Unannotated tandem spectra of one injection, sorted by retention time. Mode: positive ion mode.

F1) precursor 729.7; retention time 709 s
72.6/2%;111.1/2%;111.1/4%;138.4/2%;150.2/3%;159.1/3%
323.2/6%;335.3/3%;361.3/31%;372.4/2%;418.7/2%;495.6/2%
498.3/3%;543.0/4%;694.6/2%;714.4/2%;729.7/100%;729.8/10%

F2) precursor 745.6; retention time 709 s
42.5/15%;61.5/16%;62.6/15%;85.7/16%;88.1/20%;111.4/17%
124.7/14%;143.1/100%;144.3/19%;223.7/15%;384.6/29%;397.9/36%
487.2/16%;489.4/27%;745.5/30%;745.6/23%;745.7/74%;745.8/31%

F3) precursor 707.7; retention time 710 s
52.0/26%;109.1/100%;109.1/17%;115.0/18%;149.1/43%;301.0/18%
321.3/20%;349.5/31%;419.4/48%;419.4/23%;421.0/25%;431.4/33%
451.7/19%;509.3/24%;566.9/18%;707.6/74%;707.7/50%;707.8/19%

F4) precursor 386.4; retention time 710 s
52.2/14%;66.2/12%;69.1/100%;69.1/34%;81.1/28%;81.1/14%
83.1/13%;88.1/15%;109.1/38%;121.1/33%;135.1/59%;147.1/98%
173.1/28%;185.4/13%;189.2/18%;232.2/13%;369.4/18%;383.6/14%

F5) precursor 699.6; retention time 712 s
48.8/16%;57.1/43%;71.1/79%;81.7/44%;85.1/17%;97.1/17%
105.0/100%;123.0/56%;125.2/17%;193.6/15%;370.4/21%;409.9/18%
429.3/40%;472.4/25%;639.7/14%;682.7/15%;699.6/96%;699.7/13%

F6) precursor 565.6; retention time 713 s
48.5/12%;69.1/23%;163.1/11%;251.6/13%;281.3/16%;282.3/100%
297.2/10%;309.3/29%;310.3/87%;311.3/18%;311.5/13%;327.3/62%
327.4/35%;327.4/17%;402.1/12%;421.4/13%;549.8/13%;565.6/11%

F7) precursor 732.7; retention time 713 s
48.6/10%;55.2/8%;85.0/25%;102.6/12%;103.0/11%;121.0/17%
149.2/10%;154.7/9%;206.0/15%;227.1/11%;229.1/9%;277.2/10%
334.9/13%;348.5/19%;528.7/16%;673.5/10%;698.6/27%;732.7/100%

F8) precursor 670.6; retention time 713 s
50.1/11%;61.1/8%;111.8/8%;125.8/7%;156.4/8%;160.0/8%
160.3/7%;176.5/9%;194.0/7%;260.7/11%;341.2/17%;460.6/8%
583.2/8%;619.3/8%;670.6/23%;670.6/100%;670.7/12%;670.9/10%

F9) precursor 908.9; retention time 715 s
69.1/10%;73.0/18%;95.1/8%;107.1/9%;219.0/7%;247.3/9%
267.3/7%;332.5/11%;495.5/9%;523.5/9%;579.6/7%;607.6/100%
607.8/7%;635.6/38%;663.6/10%;732.0/10%;908.8/8%;908.9/14%

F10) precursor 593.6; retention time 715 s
62.1/13%;78.7/13%;88.5/10%;99.4/12%;99.6/11%;147.9/9%
176.9/10%;191.0/9%;215.1/18%;237.0/10%;309.3/51%;309.9/10%
310.3/100%;311.4/10%;327.3/58%;574.4/9%;593.6/24%;593.7/10%

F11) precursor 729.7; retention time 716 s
109.1/5%;123.4/3%;126.0/3%;147.1/4%;149.1/3%;199.5/3%
213.2/10%;219.0/4%;223.6/3%;230.3/3%;239.2/3%;310.4/3%
361.3/17%;361.3/7%;470.0/3%;729.5/7%;729.7/100%;730.0/5%

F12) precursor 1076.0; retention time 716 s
135.1/14%;161.1/12%;189.2/7%;203.2/19%;205.2/10%;215.2/6%
229.2/7%;233.2/7%;256.7/13%;257.2/11%;259.2/24%;368.5/9%
369.4/100%;370.3/30%;381.3/9%;398.3/7%;684.0/9%;799.7/10%

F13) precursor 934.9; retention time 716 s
172.1/39%;265.2/30%;314.3/27%;540.2/36%;549.5/45%;579.5/25%
605.6/100%;613.2/24%;633.6/59%;634.6/38%;635.6/82%;641.2/24%
645.5/25%;661.6/93%;661.7/25%;663.6/24%;735.7/26%;934.9/23%

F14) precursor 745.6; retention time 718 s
41.7/20%;43.1/11%;83.1/11%;92.4/33%;153.6/13%;163.7/10%
239.2/11%;259.5/12%;322.8/19%;334.2/12%;344.1/17%;373.4/11%
431.4/14%;485.0/17%;489.6/11%;692.2/11%;745.6/100%;745.7/84%

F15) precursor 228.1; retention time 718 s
45.4/4%;52.8/4%;63.0/4%;64.4/5%;79.0/4%;86.9/5%
93.1/55%;93.1/4%;106.1/100%;106.1/4%;106.2/8%;111.4/10%
143.9/4%;150.0/16%;150.1/11%;168.1/4%;186.1/19%;223.4/9%

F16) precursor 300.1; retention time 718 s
42.5/10%;51.2/9%;54.4/8%;55.2/8%;58.5/7%;74.0/7%
77.0/8%;88.0/8%;93.1/50%;106.1/100%;106.1/29%;106.3/9%
113.2/8%;129.6/19%;129.6/15%;138.1/13%;159.1/7%;251.2/13%

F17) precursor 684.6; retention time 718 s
47.3/10%;120.3/9%;143.0/8%;164.9/8%;168.0/26%;168.1/9%
242.4/9%;247.5/11%;348.5/8%;392.6/9%;413.4/12%;439.4/28%
536.2/9%;587.1/34%;678.5/9%;684.5/18%;684.6/100%;684.8/18%

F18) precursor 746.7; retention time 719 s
57.0/14%;57.1/19%;65.8/18%;80.8/12%;84.1/26%;126.8/10%
187.8/28%;213.1/12%;238.8/11%;255.2/13%;374.1/14%;429.4/12%
547.3/12%;716.8/17%;729.6/11%;746.5/21%;746.6/18%;746.7/100%

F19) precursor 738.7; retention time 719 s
56.1/24%;119.1/12%;144.6/10%;172.1/13%;216.1/16%;272.2/13%
307.3/40%;311.5/25%;436.3/18%;477.9/11%;495.5/11%;607.3/10%
619.5/19%;706.5/10%;721.6/39%;738.6/47%;738.7/100%;738.9/11%

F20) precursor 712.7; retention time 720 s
119.1/5%;138.2/5%;168.0/22%;199.2/5%;262.2/5%;278.6/5%
360.2/6%;372.6/5%;411.3/7%;477.0/5%;480.0/5%;495.5/10%
536.3/8%;661.1/5%;677.6/7%;695.6/14%;712.7/100%;712.9/5%

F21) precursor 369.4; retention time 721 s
43.1/29%;55.1/34%;69.1/23%;81.1/95%;83.1/48%;91.1/61%
93.1/19%;95.1/100%;105.1/52%;107.1/22%;109.1/51%;117.1/17%
119.1/26%;121.1/32%;135.1/46%;147.1/59%;161.1/26%;201.2/18%

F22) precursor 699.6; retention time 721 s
57.1/30%;69.1/15%;71.1/26%;77.0/12%;85.1/45%;95.1/15%
97.1/22%;99.1/18%;105.0/100%;105.0/14%;111.1/32%;125.1/14%
151.1/15%;375.3/11%;413.3/14%;421.4/11%;429.3/44%;699.7/50%

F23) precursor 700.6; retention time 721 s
57.1/33%;71.1/60%;85.1/43%;96.1/40%;105.0/100%;106.0/48%
125.0/24%;143.0/32%;167.1/23%;167.2/80%;242.2/24%;375.3/30%
470.8/21%;551.5/26%;666.5/28%;700.5/25%;700.6/58%;700.7/72%

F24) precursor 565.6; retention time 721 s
43.1/13%;53.4/13%;56.8/18%;101.1/12%;133.1/21%;141.7/13%
246.8/13%;281.3/56%;282.3/100%;299.3/32%;309.3/20%;309.4/13%
310.3/65%;327.3/29%;541.2/12%;547.5/31%;554.0/12%;565.5/25%

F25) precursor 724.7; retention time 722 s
81.1/11%;83.1/9%;131.1/11%;133.1/25%;137.1/8%;147.1/11%
161.1/28%;165.2/10%;175.1/13%;189.2/8%;243.2/11%;245.2/14%
287.3/18%;369.3/100%;370.4/10%;696.1/11%;706.7/10%;724.7/51%

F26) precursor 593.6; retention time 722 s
52.7/17%;111.0/17%;142.7/9%;264.2/9%;309.3/43%;310.3/77%
310.4/12%;327.3/100%;328.3/13%;328.4/12%;369.0/17%;422.8/9%
430.2/11%;519.2/9%;537.4/9%;559.8/10%;580.1/9%;593.6/18%

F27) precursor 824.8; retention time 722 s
59.1/11%;81.1/16%;83.1/6%;86.5/6%;101.1/7%;168.0/7%
177.0/7%;190.8/7%;349.6/6%;400.1/6%;426.7/6%;551.5/100%
552.5/6%;565.5/14%;619.6/6%;653.6/6%;824.7/43%;824.8/38%

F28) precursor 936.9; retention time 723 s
57.1/28%;193.2/42%;222.1/35%;239.2/27%;486.7/19%;501.4/30%
551.5/22%;635.6/54%;663.6/54%;664.6/27%;677.7/21%;731.6/20%
909.6/20%;918.9/24%;936.7/40%;936.8/27%;936.9/100%;937.0/30%

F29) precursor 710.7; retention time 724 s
40.8/4%;83.8/5%;106.7/5%;116.7/8%;159.3/4%;203.2/4%
207.2/11%;247.2/9%;286.7/4%;425.9/4%;451.2/8%;592.3/5%
613.8/4%;669.4/4%;672.9/6%;710.7/100%;710.8/19%;710.9/8%

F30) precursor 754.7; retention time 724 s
62.6/7%;100.2/7%;125.1/11%;157.1/8%;273.8/7%;376.7/11%
410.5/16%;428.2/7%;463.0/8%;488.9/13%;516.9/16%;602.5/7%
602.6/7%;667.1/16%;718.6/11%;721.7/7%;747.9/7%;754.7/100%

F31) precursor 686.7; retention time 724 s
60.6/6%;85.1/11%;139.7/6%;169.1/11%;169.3/6%;172.9/6%
175.2/6%;208.6/7%;212.2/16%;292.6/6%;309.3/10%;340.9/7%
374.3/14%;463.3/6%;686.6/45%;686.6/100%;686.8/8%;686.9/6%

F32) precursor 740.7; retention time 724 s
64.4/6%;89.1/8%;92.1/5%;118.7/13%;143.1/19%;168.0/13%
170.2/6%;216.9/5%;309.3/7%;465.4/7%;543.5/8%;584.4/15%
620.1/6%;627.5/13%;706.6/7%;740.6/55%;740.7/100%;740.8/9%

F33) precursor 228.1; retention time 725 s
55.1/8%;66.0/10%;69.9/12%;71.1/8%;74.0/15%;80.0/13%
80.1/10%;88.0/8%;93.1/14%;103.0/7%;106.1/100%;106.1/9%
106.2/11%;150.0/18%;150.1/7%;168.0/19%;173.0/8%;228.1/11%

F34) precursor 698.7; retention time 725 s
83.1/7%;105.0/22%;137.2/6%;159.5/6%;177.0/12%;179.4/6%
204.4/8%;278.9/6%;297.3/16%;311.5/7%;315.8/6%;429.3/7%
512.9/7%;524.5/6%;524.9/10%;698.6/29%;698.7/100%;698.8/10%

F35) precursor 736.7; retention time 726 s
40.7/13%;47.3/5%;50.3/5%;84.1/6%;93.5/7%;120.6/5%
133.5/8%;172.1/21%;205.6/5%;213.4/5%;265.2/5%;289.5/5%
399.0/6%;417.1/5%;491.6/5%;736.5/5%;736.7/100%;736.8/15%

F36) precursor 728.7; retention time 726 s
53.8/4%;76.2/10%;119.9/4%;175.2/4%;256.2/5%;282.3/10%
317.9/14%;335.2/6%;352.3/9%;465.0/6%;478.7/4%;514.6/4%
632.4/5%;711.7/6%;728.4/4%;728.5/6%;728.7/100%;728.9/5%

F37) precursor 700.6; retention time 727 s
42.9/9%;57.1/8%;71.1/10%;83.1/12%;86.1/11%;97.1/18%
99.1/9%;105.0/22%;105.0/7%;123.2/6%;141.2/7%;143.0/16%
155.2/8%;357.3/8%;375.3/8%;429.3/6%;700.7/100%;700.8/9%

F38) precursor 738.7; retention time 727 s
57.1/7%;71.1/9%;172.1/12%;172.2/5%;175.0/6%;251.2/12%
307.3/8%;318.2/9%;318.3/6%;397.5/13%;433.4/14%;507.5/6%
523.3/9%;534.7/6%;578.6/6%;704.7/9%;732.1/6%;738.7/100%

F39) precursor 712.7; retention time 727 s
48.9/4%;68.0/9%;270.1/5%;300.5/6%;312.3/4%;357.6/4%
395.4/5%;429.4/6%;436.7/7%;458.7/4%;495.5/13%;498.6/4%
600.5/4%;615.6/4%;619.2/5%;712.7/100%;712.8/12%;713.0/17%

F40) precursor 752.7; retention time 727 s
97.1/12%;118.3/5%;133.1/5%;133.6/7%;145.7/5%;150.1/17%
168.0/12%;172.1/5%;420.4/5%;450.4/12%;463.4/5%;488.5/5%
526.3/5%;554.7/8%;752.4/12%;752.6/14%;752.7/100%;753.0/6%

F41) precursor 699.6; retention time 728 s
57.1/55%;71.1/29%;72.1/11%;73.0/10%;81.1/19%;85.1/9%
97.1/15%;99.1/23%;105.0/29%;111.1/18%;113.1/11%;125.1/9%
140.3/10%;175.7/8%;183.2/8%;329.3/10%;429.3/23%;699.7/100%

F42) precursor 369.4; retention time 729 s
67.1/27%;71.1/25%;81.1/24%;83.1/36%;91.1/22%;107.1/39%
111.1/47%;111.2/28%;123.1/38%;128.1/49%;133.1/25%;135.1/21%
145.1/27%;147.1/100%;147.2/19%;151.2/24%;161.1/42%;369.4/35%

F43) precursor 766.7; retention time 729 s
41.9/6%;65.3/7%;80.1/9%;94.7/6%;145.1/11%;168.0/13%
168.0/6%;200.0/11%;219.2/7%;292.5/6%;331.8/11%;416.8/6%
447.4/6%;590.6/6%;732.6/7%;766.7/100%;766.9/10%;767.0/6%

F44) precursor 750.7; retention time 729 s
75.7/6%;134.1/9%;145.1/22%;168.0/9%;220.5/6%;248.2/6%
320.4/7%;400.8/6%;446.3/9%;464.0/6%;507.5/15%;507.5/10%
512.4/7%;723.6/8%;733.7/15%;750.7/100%;750.9/13%;750.9/7%

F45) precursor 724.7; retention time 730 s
59.3/5%;59.9/5%;106.7/6%;186.3/4%;197.6/4%;221.2/6%
231.5/5%;259.1/5%;317.1/5%;336.8/7%;369.4/24%;395.2/5%
486.6/5%;490.9/4%;647.3/11%;678.7/8%;724.7/100%;724.8/9%

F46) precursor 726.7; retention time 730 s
47.0/4%;97.1/12%;135.1/4%;135.1/4%;208.6/4%;276.2/4%
304.1/4%;320.7/4%;385.4/22%;440.9/4%;516.0/4%;557.9/4%
615.5/4%;637.6/5%;683.7/7%;726.6/43%;726.7/100%;726.8/7%

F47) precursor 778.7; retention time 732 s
65.0/7%;69.5/7%;161.4/7%;206.1/7%;206.1/9%;356.1/6%
402.9/10%;463.6/9%;493.7/8%;547.7/10%;564.5/8%;608.0/13%
726.4/7%;771.1/9%;778.6/34%;778.7/100%;778.8/37%;779.1/10%

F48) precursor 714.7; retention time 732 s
133.3/4%;141.6/18%;174.5/4%;220.2/5%;249.3/7%;285.2/7%
287.1/5%;303.7/4%;310.1/5%;395.0/4%;422.7/7%;434.7/10%
476.6/5%;541.9/10%;551.6/5%;650.3/5%;714.7/100%;714.9/5%

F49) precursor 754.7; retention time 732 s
57.1/6%;61.1/6%;66.1/5%;168.0/12%;185.1/14%;215.5/5%
229.0/9%;252.1/7%;294.2/6%;434.3/6%;467.8/5%;531.4/5%
534.7/5%;657.1/9%;751.1/5%;754.7/100%;754.9/9%;755.0/9%

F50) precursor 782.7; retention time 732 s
45.3/6%;64.7/4%;79.6/4%;81.5/5%;106.3/4%;109.1/5%
168.0/9%;205.2/4%;251.9/4%;270.4/5%;307.3/11%;421.0/4%
541.1/4%;543.0/4%;725.8/5%;782.5/5%;782.8/100%;783.0/7%

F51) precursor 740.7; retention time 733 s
41.1/8%;73.8/6%;108.5/11%;139.5/6%;142.1/6%;168.0/6%
168.0/6%;299.8/6%;301.3/10%;329.4/10%;343.4/6%;371.8/6%
456.3/6%;563.0/6%;639.8/12%;740.5/6%;740.7/100%;740.9/8%

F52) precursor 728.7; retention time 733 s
144.8/6%;181.5/6%;203.0/4%;237.5/5%;253.3/10%;260.3/5%
269.7/18%;355.1/4%;365.1/4%;477.4/5%;483.4/4%;577.9/4%
593.6/5%;605.0/5%;623.7/4%;728.5/4%;728.7/100%;728.9/5%

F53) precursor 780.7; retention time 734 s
72.2/6%;109.4/7%;133.1/4%;135.8/6%;138.2/4%;147.4/9%
168.0/6%;223.1/5%;227.2/4%;243.7/3%;536.5/9%;626.5/12%
631.9/6%;762.7/4%;763.6/3%;780.6/33%;780.7/100%;781.1/3%

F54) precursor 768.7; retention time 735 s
62.7/4%;69.0/4%;75.2/11%;109.1/6%;119.1/5%;125.1/13%
125.2/4%;168.0/6%;177.0/4%;402.8/4%;565.8/14%;634.0/4%
674.3/5%;734.7/4%;768.5/5%;768.7/100%;768.9/10%;769.0/5%

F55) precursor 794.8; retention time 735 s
57.1/8%;68.1/5%;95.1/12%;97.3/5%;194.1/18%;209.1/7%
300.5/11%;312.8/11%;421.3/7%;471.3/9%;526.3/5%;534.2/7%
559.6/5%;608.5/8%;666.5/5%;769.8/5%;794.7/100%;795.0/5%

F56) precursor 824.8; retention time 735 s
145.1/8%;219.0/7%;239.2/21%;240.0/5%;287.2/8%;361.0/6%
370.8/6%;493.5/12%;505.5/10%;505.5/6%;551.5/32%;603.5/6%
807.8/9%;824.6/9%;824.7/56%;824.8/100%;824.9/24%;825.0/6%

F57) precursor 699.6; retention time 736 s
57.1/74%;69.1/38%;71.1/56%;73.0/49%;97.1/52%;99.1/29%
105.0/99%;123.0/42%;213.2/68%;215.2/26%;251.3/29%;376.0/51%
429.3/72%;458.0/47%;523.3/35%;699.5/26%;699.7/100%;699.8/33%

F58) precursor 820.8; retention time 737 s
53.2/10%;57.6/9%;69.1/6%;206.1/5%;329.2/10%;356.3/8%
365.3/9%;391.5/8%;413.4/6%;564.4/7%;633.6/7%;711.0/6%
711.6/9%;714.5/9%;820.6/7%;820.7/43%;820.8/100%;821.0/7%

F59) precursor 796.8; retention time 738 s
57.8/5%;114.3/6%;129.2/4%;168.0/4%;173.6/5%;192.1/9%
192.1/5%;207.9/4%;405.9/5%;470.8/4%;495.4/7%;671.6/5%
712.4/8%;777.9/4%;796.7/20%;796.8/100%;796.9/5%;797.1/6%

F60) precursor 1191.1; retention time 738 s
51.5/8%;59.1/6%;99.7/7%;134.7/6%;152.4/6%;162.1/6%
184.4/6%;557.9/6%;620.4/8%;624.4/6%;689.3/6%;889.8/100%
890.0/8%;890.8/10%;891.0/6%;917.9/25%;953.8/7%;1040.8/6%

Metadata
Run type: pooled QC
Method: Q-TOF, positive mode, MS/MS
Study: Metabolomics Workbench ST000339 - GNPS - Metabolites in peritoneal macrophages and bone marrow derived macrophages
Tags: Metabolomics Workbench, ST000339
MassIVE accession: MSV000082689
